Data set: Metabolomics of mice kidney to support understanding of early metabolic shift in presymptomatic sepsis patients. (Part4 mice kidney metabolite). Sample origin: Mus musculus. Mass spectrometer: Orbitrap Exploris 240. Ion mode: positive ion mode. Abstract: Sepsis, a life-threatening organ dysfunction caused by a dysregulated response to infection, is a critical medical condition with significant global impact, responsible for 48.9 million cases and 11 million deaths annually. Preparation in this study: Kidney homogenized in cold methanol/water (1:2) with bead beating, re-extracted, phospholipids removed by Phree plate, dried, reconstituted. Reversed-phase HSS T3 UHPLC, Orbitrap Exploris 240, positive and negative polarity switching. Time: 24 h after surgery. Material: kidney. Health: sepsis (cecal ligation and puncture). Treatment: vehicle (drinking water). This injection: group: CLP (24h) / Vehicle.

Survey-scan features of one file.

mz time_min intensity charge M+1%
269.147 6.18 9.6e5 - -
117.055 6.18 9.3e5 - -
351.237 6.18 8.0e5 - -
201.123 6.18 6.4e5 - -
818.496 6.18 6.2e5 3 114
471.227 6.18 6.2e5 2 61
361.208 6.18 5.8e5 - -
134.081 6.18 5.5e5 - -
144.066 6.18 5.1e5 - -
445.243 6.18 5.0e5 - -
457.272 6.18 4.4e5 - -
415.747 6.18 3.8e5 - -
867.506 6.18 3.5e5 - -
572.350 6.18 3.4e5 - -
173.092 6.18 3.3e5 - -
410.720 6.19 2.1e6 2 55
259.105 6.19 2.1e6 - -
497.233 6.19 1.2e6 - -
671.373 6.19 1.0e6 1 44
329.224 6.19 9.3e5 - -
374.872 6.19 8.7e5 - -
541.650 6.19 8.0e5 - -
185.128 6.19 8.0e5 - -
432.246 6.19 7.5e5 - -
820.436 6.19 6.4e5 3 81
562.307 6.19 6.4e5 - -
621.324 6.19 6.0e5 - -
473.241 6.19 5.7e5 - -
614.625 6.19 3.7e5 - -
615.581 6.19 3.4e5 - -
289.116 6.20 1.7e6 1 17
393.727 6.20 1.5e6 2 32
444.318 6.20 1.1e6 - -
605.838 6.20 8.7e5 2 61
735.403 6.20 8.2e5 2 80
502.251 6.20 8.1e5 - -
693.832 6.20 7.3e5 - -
294.145 6.20 7.1e5 - -
454.227 6.20 6.7e5 - -
624.869 6.20 6.0e5 - -
